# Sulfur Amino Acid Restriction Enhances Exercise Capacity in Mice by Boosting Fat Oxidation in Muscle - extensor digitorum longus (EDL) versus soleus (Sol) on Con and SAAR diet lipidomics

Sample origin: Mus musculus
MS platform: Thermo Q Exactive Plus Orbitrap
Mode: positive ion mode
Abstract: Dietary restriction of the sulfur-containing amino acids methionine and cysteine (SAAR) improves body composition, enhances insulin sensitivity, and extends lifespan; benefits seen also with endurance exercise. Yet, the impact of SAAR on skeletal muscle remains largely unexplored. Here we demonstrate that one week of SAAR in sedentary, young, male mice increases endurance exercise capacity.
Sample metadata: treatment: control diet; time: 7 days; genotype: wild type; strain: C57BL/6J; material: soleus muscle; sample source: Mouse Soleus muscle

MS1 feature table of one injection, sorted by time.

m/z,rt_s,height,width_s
435.344,724,9.7e5,10
363.156,724,9.3e5,11
513.270,724,9.1e5,11
487.375,724,8.5e5,8
451.354,724,8.1e5,10
748.488,724,6.8e5,8
487.448,724,6.3e5,7
479.349,724,6.2e5,11
751.631,724,6.0e5,8
449.338,724,5.9e5,10
467.205,724,5.5e5,10
266.172,724,5.2e5,12
548.307,724,5.0e5,11
332.292,724,4.9e5,10
553.389,724,4.7e5,10
696.269,724,4.6e5,7
605.512,724,4.6e5,10
461.338,724,4.5e5,10
721.584,724,4.5e5,10
433.328,724,4.4e5,10
862.558,724,4.3e5,7
830.531,724,4.3e5,10
798.564,724,4.1e5,10
533.884,724,3.7e5,15
447.323,724,3.7e5,8
447.344,724,3.7e5,10
416.373,724,3.7e5,10
411.346,724,3.6e5,12
762.128,724,3.6e5,11
399.323,724,3.5e5,12
469.365,724,3.5e5,7
800.579,726,2.4e6,8
585.240,726,1.7e6,8
407.313,726,1.5e6,11
357.315,726,1.5e6,59
846.525,726,1.4e6,8
447.382,726,1.3e6,11
499.093,726,1.2e6,10
433.365,726,8.2e5,12
385.245,726,7.7e5,7
394.222,726,7.4e5,381
482.493,726,6.9e5,12
590.195,726,6.9e5,7
466.258,726,6.2e5,18
427.356,726,6.0e5,43
428.373,726,5.9e5,11
868.509,726,5.5e5,7
361.345,726,4.9e5,49
441.297,726,4.9e5,25
678.299,726,4.9e5,6
485.360,726,4.6e5,11
714.506,726,4.5e5,7
774.504,726,4.5e5,6
593.942,726,4.3e5,12
808.549,726,4.3e5,15
453.370,726,4.2e5,11
433.292,726,4.0e5,10
863.555,726,3.9e5,8
339.325,726,3.8e5,31
691.314,726,3.8e5,7
463.340,726,3.6e5,10
447.419,726,3.6e5,26
557.381,726,3.4e5,7
675.543,727,2.3e6,8
824.543,727,2.1e6,15
697.525,727,1.5e6,7
478.316,727,1.4e6,18
465.466,727,1.1e6,10
329.242,727,6.1e5,14
790.538,727,5.8e5,18
326.341,727,5.8e5,10
355.320,727,5.7e5,8
645.470,727,5.7e5,11
570.545,727,5.6e5,12
417.336,727,5.4e5,10
640.514,727,4.8e5,12
359.204,727,4.8e5,83
341.304,727,4.5e5,12
489.356,727,4.4e5,11
439.318,727,4.1e5,10
419.262,727,4.0e5,29
836.541,727,3.5e5,10
503.480,727,3.5e5,8
365.302,728,1.0e6,12
814.558,728,4.9e5,10
990.724,728,3.9e5,15
425.377,728,3.9e5,70
526.316,728,3.6e5,18
529.459,728,3.5e5,8
367.155,730,8.5e5,7
966.724,730,3.4e5,17
449.435,731,1.0e6,13
466.461,731,5.3e5,11
623.386,731,5.2e5,10
660.609,731,4.4e5,8
494.493,731,4.1e5,13
784.676,731,3.4e5,24
676.303,733,4.8e5,10
371.315,733,4.4e5,13
459.302,734,4.9e5,10
902.575,734,4.9e5,8
705.553,734,4.6e5,8
724.728,734,4.5e5,8
818.532,734,3.8e5,8
496.414,734,3.7e5,8
808.512,734,3.7e5,11
764.543,735,1.6e6,7
806.532,735,1.2e6,20
575.503,735,1.1e6,10
478.389,735,9.6e5,45
608.465,735,8.3e5,8
486.357,735,5.0e5,10
353.304,735,4.9e5,10
747.517,735,4.6e5,7
488.394,737,8.9e5,10
452.409,737,7.5e5,10
354.372,737,5.7e5,10
458.383,737,5.5e5,11
547.508,737,5.3e5,17
769.498,737,3.9e5,10
744.697,738,2.4e6,13
756.697,738,1.9e6,13
715.645,738,1.3e6,11
730.681,738,1.1e6,13
702.648,738,9.6e5,13
758.713,738,7.4e5,13
540.477,738,3.4e5,29
419.315,740,3.4e6,28
461.398,740,1.5e6,10
639.581,740,1.1e6,10
716.521,740,6.8e5,14
518.420,740,5.3e5,24
910.543,740,5.0e5,8
414.411,740,3.8e5,14
828.514,740,3.6e5,13
555.889,740,3.6e5,17
809.543,740,3.5e5,11
441.372,741,3.0e6,49
393.335,741,7.3e5,10
465.477,741,6.4e5,10
535.883,741,6.0e5,13
505.352,741,5.0e5,10
674.287,741,4.8e5,8
691.313,741,4.5e5,8
477.466,742,3.0e6,10
537.879,742,2.9e6,15
597.936,742,2.0e6,22
531.474,742,1.0e6,8
640.586,742,8.4e5,13
417.372,742,7.0e5,84
453.477,742,4.6e5,10
442.388,742,4.4e5,11
595.941,742,3.6e5,22
284.294,742,3.5e5,10
610.576,742,3.5e5,35
463.378,744,2.0e6,10
605.299,744,8.9e5,7
509.492,744,8.6e5,8
491.482,744,8.0e5,10
567.554,744,6.6e5,15
431.387,744,5.7e5,77
526.519,744,5.6e5,10
362.305,744,5.0e5,8
451.450,744,4.7e5,17
550.527,744,4.0e5,15
409.346,744,3.5e5,35
752.522,745,9.7e5,13
723.540,745,7.4e5,13
753.722,745,5.8e5,7
446.409,745,4.1e5,13
578.586,747,1.2e6,10
433.415,747,1.2e6,11
866.832,747,4.5e5,8
666.530,747,3.7e5,18
470.410,747,3.6e5,8
775.708,748,2.9e6,8
489.477,748,2.4e6,10
566.550,748,1.7e6,15
410.339,748,1.2e6,11
566.586,748,1.2e6,10
636.628,748,1.1e6,14
838.558,748,1.0e6,10
501.463,748,8.1e5,11
552.571,748,7.4e5,11
524.540,748,7.3e5,10
622.613,748,5.5e5,15
468.477,748,5.2e5,14
790.558,748,5.0e5,11
650.644,748,4.6e5,14
822.527,748,3.9e5,17
447.430,748,3.7e5,10
648.628,748,3.5e5,15
834.527,748,3.4e5,25
549.524,749,1.0e6,15
839.554,749,9.7e5,11
992.739,749,5.6e5,25
835.558,749,3.7e5,10
443.387,751,2.4e6,52
445.367,751,2.1e6,17
980.645,751,1.7e6,10
528.477,751,5.6e5,39
530.493,751,5.6e5,28
746.676,752,2.0e6,56
383.351,752,4.5e5,10
497.304,752,3.7e5,8
860.744,752,3.7e5,45
516.477,752,3.6e5,43
801.726,754,2.3e6,31
381.314,754,3.4e5,13
663.639,755,9.5e5,15
726.503,755,8.3e5,11
721.585,755,7.8e5,10
551.503,755,5.5e5,10
740.543,755,4.7e5,8
780.754,755,4.6e5,28
492.404,755,4.1e5,45
824.519,756,4.4e5,11
950.634,756,4.0e5,11
865.569,758,6.5e5,10
428.373,758,5.5e5,10
711.540,758,5.1e5,10
647.422,759,1.9e6,14
423.361,759,9.5e5,17
682.459,759,8.9e5,10
472.399,759,8.5e5,14
752.537,759,7.3e5,13
939.595,759,7.0e5,10
665.433,759,7.0e5,10
764.537,759,6.5e5,10
676.303,759,5.2e5,8
666.601,759,4.3e5,78
738.521,759,3.4e5,11
461.398,761,1.2e6,10
383.330,761,1.1e6,34
399.346,761,8.3e5,10
776.520,761,6.6e5,14
705.589,761,5.5e5,11
624.592,761,4.5e5,24
421.328,761,4.3e5,8
728.665,761,3.9e5,13
441.393,761,3.8e5,10
353.341,762,8.2e5,11
782.712,762,8.1e5,11
741.551,762,5.2e5,11
488.394,762,4.6e5,11
770.712,763,1.0e6,14
790.536,763,6.0e5,27
412.341,763,3.9e5,10
749.532,765,3.3e6,8
522.597,765,2.3e6,10
411.361,765,2.3e6,11
771.514,765,2.0e6,10
431.351,765,1.6e6,10
506.362,765,6.7e5,10
518.456,765,5.1e5,10
793.496,765,3.8e5,8
681.427,766,2.5e6,10
768.532,766,1.5e6,8
780.530,766,1.0e6,6
866.590,766,9.6e5,11
395.387,766,8.6e5,39
754.517,766,7.2e5,7
433.330,766,6.8e5,18
726.485,766,6.3e5,8
798.542,766,5.0e5,10
703.409,766,3.4e5,8
788.723,768,3.5e6,42
692.522,768,1.3e6,10
802.739,768,1.1e6,48
374.305,768,1.0e6,8
671.608,768,7.6e5,13
768.754,768,5.5e5,57
561.560,768,5.3e5,10
777.496,768,4.2e5,8
774.708,769,2.0e6,57
818.734,769,4.8e5,56
797.687,769,4.6e5,42
517.344,769,4.0e5,8
674.287,769,4.0e5,7
413.362,769,3.9e5,13
885.545,769,3.8e5,10
928.590,770,3.5e6,11
880.590,770,1.8e6,11
863.563,770,9.0e5,11
603.534,770,9.0e5,22
651.534,770,9.0e5,15
933.546,770,6.2e5,8
742.480,770,5.2e5,10
822.563,770,4.6e5,14
362.338,770,3.5e5,7
911.564,772,9.1e5,10
762.542,772,7.1e5,15
994.754,772,3.6e5,21
743.540,772,3.5e5,21
887.563,773,3.1e6,11
852.552,773,2.7e6,11
627.534,773,2.7e6,11
909.545,773,1.0e6,13
445.403,773,7.8e5,73
850.594,773,6.7e5,29
584.524,773,4.4e5,15
752.519,775,2.2e6,15
385.346,775,6.9e5,29
594.581,775,4.2e5,18
777.611,776,4.5e5,10
766.537,776,4.0e5,11
649.401,777,1.1e6,10
850.534,777,7.0e5,14
666.427,777,4.8e5,10
742.537,777,4.6e5,25
782.546,779,1.7e6,7
679.448,779,1.6e6,8
794.546,779,1.3e6,10
768.532,779,1.2e6,8
409.403,779,9.1e5,25
740.499,779,8.4e5,7
776.520,779,7.1e5,11
355.320,779,6.0e5,10
812.557,779,3.9e5,8
858.524,780,1.7e6,8
369.335,780,1.5e6,10
489.393,780,1.0e6,14
418.331,780,1.0e6,8
788.542,780,9.0e5,12
753.496,780,6.9e5,7
717.613,780,6.9e5,36
668.545,780,5.4e5,8
796.564,780,5.3e5,10
717.425,780,5.0e5,8
791.511,780,4.8e5,8
517.388,780,4.7e5,10
469.364,780,4.5e5,7
389.268,780,4.2e5,10
493.388,780,4.0e5,7
812.541,781,1.6e6,12
846.562,781,1.3e6,10
816.552,781,1.1e6,10
407.351,781,5.9e5,8
676.302,783,6.1e5,7
721.583,783,5.0e5,8
718.536,784,2.9e6,12
752.759,784,1.1e6,11
792.573,784,9.6e5,12
766.775,784,4.6e5,11
931.609,784,3.6e5,8
610.576,784,3.5e5,14
808.583,786,1.1e6,11
764.759,786,6.5e5,10
723.707,786,6.4e5,7
738.743,786,5.7e5,12
647.642,786,5.6e5,8
840.572,786,3.5e5,8
613.270,787,1.8e6,11
704.171,787,4.4e5,8
862.605,787,3.8e5,10
837.573,788,1.2e6,10
736.490,790,2.6e6,10
906.605,790,1.0e6,12
834.562,790,7.7e5,11
688.490,790,7.0e5,15
808.564,790,6.8e5,12
851.589,790,5.9e5,11
842.508,790,4.7e5,11
629.549,790,3.6e5,15
524.539,791,3.7e5,12
803.831,791,3.4e5,10
723.578,793,8.8e5,11
384.325,793,8.1e5,14
386.341,793,3.7e5,11
784.727,794,3.6e6,14
786.744,794,1.8e6,11
758.711,795,2.6e6,14
730.680,795,2.3e6,12
743.676,795,2.3e6,14
411.382,795,7.6e5,10
781.691,795,4.5e5,11
839.561,795,4.1e5,15
638.607,795,3.6e5,10
867.584,797,2.9e6,10
447.346,797,1.3e6,22
553.389,797,1.1e6,10
618.511,797,6.7e5,10
894.598,797,6.0e5,10
383.351,797,4.7e5,10
767.675,797,4.7e5,12
508.508,797,4.0e5,14
690.542,797,3.7e5,12
802.739,798,9.3e5,14
850.557,798,8.8e5,11
480.440,798,6.2e5,8
951.683,798,4.9e5,6
630.511,798,4.7e5,8
900.550,799,1.1e6,7
383.330,799,7.1e5,10
644.466,799,4.9e5,8
802.534,801,2.6e6,17
679.448,801,2.5e6,8
783.561,801,1.3e6,6
834.598,801,1.2e6,8
814.534,801,1.1e6,7
